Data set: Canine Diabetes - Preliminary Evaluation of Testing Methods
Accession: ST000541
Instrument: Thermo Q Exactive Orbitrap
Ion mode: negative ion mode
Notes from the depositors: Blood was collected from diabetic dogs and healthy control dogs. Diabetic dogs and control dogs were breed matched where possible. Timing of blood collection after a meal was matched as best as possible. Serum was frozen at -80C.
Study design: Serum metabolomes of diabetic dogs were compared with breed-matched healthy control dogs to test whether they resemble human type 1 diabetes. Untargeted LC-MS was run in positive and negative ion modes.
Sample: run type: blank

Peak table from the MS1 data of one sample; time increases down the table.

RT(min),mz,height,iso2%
3.38,78.959,2.1e4,-
3.39,90.980,3.1e4,-
3.39,180.881,2.7e4,-
3.40,246.944,2.3e4,-
3.41,148.025,2.3e4,-
3.41,313.946,2.1e4,-
3.41,238.892,2.5e4,-
3.43,88.899,3.5e4,-
3.46,144.945,2.3e4,-
3.46,138.965,2.3e4,-
3.47,258.915,2.6e4,-
3.47,302.898,2.2e4,-
3.47,178.978,3.9e4,-
3.47,286.933,3.1e4,-
3.48,115.040,2.2e4,-
3.51,307.929,5.4e4,-
3.52,320.886,2.1e4,-
3.54,330.923,2.7e4,-
3.55,260.897,2.1e4,-
3.55,238.892,2.3e4,-
3.57,263.939,2.2e4,-
3.57,256.900,2.7e4,-
3.58,144.977,2.6e4,-
3.58,90.980,3.1e4,-
3.58,120.002,2.3e4,-
3.58,88.899,8.0e4,-
3.58,138.965,2.5e4,-
3.58,231.894,2.4e4,-
3.59,89.075,8.1e4,-
3.59,195.811,2.8e4,-
3.59,88.901,3.8e4,-
3.62,255.822,3.0e4,-
3.62,89.077,3.8e4,-
3.62,91.026,3.1e4,-
3.62,170.942,2.4e4,-
3.66,93.008,9.4e4,-
3.68,178.978,3.8e4,-
3.68,144.977,2.7e4,-
3.70,88.899,3.9e4,-
3.70,302.898,2.2e4,-
3.71,89.075,5.3e4,-
3.71,138.965,2.6e4,-
3.73,246.945,2.2e4,-
3.74,310.932,2.3e4,-
3.74,128.035,2.2e4,-
3.75,328.907,2.2e4,-
3.76,231.895,2.6e4,-
3.76,78.959,2.3e4,-
3.76,221.941,5.4e4,-
3.77,150.983,2.6e4,-
3.78,530.880,2.6e4,-
3.78,88.899,6.1e4,-
3.78,88.901,2.9e4,-
3.78,118.992,2.4e4,-
3.79,89.075,6.1e4,-
3.79,154.974,3.5e4,-
3.79,100.988,1.2e5,-
3.79,196.941,2.1e4,-
3.80,263.939,2.2e4,-
3.81,184.970,2.7e4,-
3.81,136.910,2.4e4,-
3.82,255.822,3.0e4,-
3.82,170.942,2.3e4,-
3.86,89.075,2.4e4,-
3.87,100.988,1.2e5,-
3.87,219.949,2.2e4,-
3.88,148.025,2.2e4,-
3.89,120.002,2.3e4,-
3.92,178.978,3.4e4,-
3.92,89.075,3.2e4,-
3.93,91.026,3.2e4,-
3.93,117.019,3.0e4,-
3.94,195.811,2.4e4,-
3.94,112.004,2.2e4,-
3.94,302.898,2.2e4,-
3.94,260.897,2.2e4,-
3.95,189.999,2.9e4,-
3.95,89.075,3.8e4,-
3.96,88.899,3.5e4,-
3.96,230.976,2.4e4,-
3.97,91.027,2.7e4,-
3.97,231.955,2.1e4,-
3.99,144.944,2.2e4,-
4.02,258.915,2.6e4,-
4.02,312.895,2.3e4,-
4.03,246.944,2.5e4,-
4.03,100.988,1.1e5,-
4.05,162.988,2.6e4,-
4.07,100.988,1.1e5,-
4.09,170.941,2.6e4,-
4.10,102.020,2.4e4,-
4.11,89.077,3.4e4,-
4.11,257.819,3.0e4,-
4.11,117.019,2.3e4,-
4.11,231.931,2.1e4,-
4.12,99.008,3.2e4,-
4.13,256.901,2.4e4,-
4.14,278.980,3.5e4,-
4.14,302.898,2.2e4,-
4.15,92.928,2.1e4,-
4.15,90.980,3.1e4,-
4.16,89.075,6.6e4,-
4.16,88.899,5.8e4,-
4.17,88.901,4.9e4,-
4.19,78.959,2.2e4,-
4.20,152.958,3.2e4,-
4.23,231.978,2.5e4,-
4.24,189.999,2.6e4,-
4.26,170.942,2.4e4,-
4.27,530.880,2.3e4,-
4.28,352.931,2.8e4,-
4.28,144.944,2.1e4,-
4.29,248.960,2.2e4,-
4.30,88.899,4.0e4,-
4.30,89.075,2.6e4,-
4.30,328.907,2.5e4,-
4.30,117.019,2.7e4,-
4.31,90.981,2.8e4,-
4.31,100.988,1.1e5,-
4.32,203.983,2.4e4,-
4.32,118.992,2.1e4,-
4.37,257.819,2.7e4,-
4.37,195.811,2.1e4,-
4.41,128.035,2.3e4,-
4.42,196.920,7.8e4,-
4.43,78.959,2.1e4,-
4.47,91.026,3.3e4,-
4.49,176.936,4.8e4,-
4.49,170.942,3.0e4,-
4.49,89.075,6.0e4,-
4.50,88.899,5.8e4,-
4.50,88.901,2.9e4,-
4.50,184.970,2.7e4,-
4.51,148.025,2.5e4,-
4.51,328.907,2.3e4,-
4.52,117.019,2.4e4,-
4.53,178.978,4.3e4,-
4.53,302.898,2.1e4,-
4.57,90.980,3.1e4,-
4.58,93.008,1.0e5,-
4.58,530.880,2.5e4,-
4.60,94.980,2.6e4,-
4.60,118.992,2.5e4,-
4.62,144.977,3.4e4,-
4.63,248.960,2.4e4,-
4.63,256.900,2.2e4,-
4.64,88.899,4.3e4,-
4.65,178.978,3.7e4,-
4.65,144.945,2.3e4,-
4.65,89.077,3.8e4,-
4.65,263.939,2.1e4,-
4.66,89.075,4.7e4,-
4.67,90.980,3.3e4,-
4.67,208.947,2.9e4,-
4.68,231.932,2.2e4,-
4.68,255.822,3.3e4,-
4.69,231.894,2.6e4,-
4.69,117.019,2.7e4,-
4.69,246.945,2.4e4,-
4.73,94.971,2.2e4,-
4.74,100.988,1.2e5,-
4.74,328.907,2.3e4,-
4.75,298.916,1.1e5,-
4.76,312.895,2.2e4,-
4.76,89.075,3.9e4,-
4.76,203.983,2.5e4,-
4.77,88.899,3.9e4,-
4.77,118.992,2.2e4,-
4.78,96.009,2.3e4,-
4.79,256.901,2.1e4,-
4.79,328.907,2.4e4,-
4.80,117.019,2.5e4,-
4.81,100.988,1.1e5,-
4.81,238.892,2.8e4,-
4.81,89.075,2.2e4,-
4.83,231.931,2.2e4,-
4.87,330.923,2.7e4,-
4.88,206.972,2.6e4,-
4.89,148.025,2.2e4,-
4.89,286.933,2.8e4,-
4.90,248.960,2.3e4,-
4.90,257.819,3.2e4,-
4.90,231.978,2.6e4,-
4.91,89.075,4.4e4,-
4.93,258.915,2.2e4,-
4.94,115.040,2.2e4,-
4.97,89.075,4.5e4,-
4.97,170.941,2.6e4,-
4.97,144.977,2.6e4,-
4.98,88.899,3.7e4,-
4.99,88.901,3.0e4,-
4.99,219.949,2.2e4,-
5.00,115.999,2.3e4,-
5.01,302.898,2.2e4,-
5.03,120.002,2.1e4,-
5.05,117.019,2.8e4,-
5.07,231.895,2.1e4,-
5.08,144.977,2.9e4,-
5.09,255.822,3.1e4,-
5.12,246.970,4.4e4,-
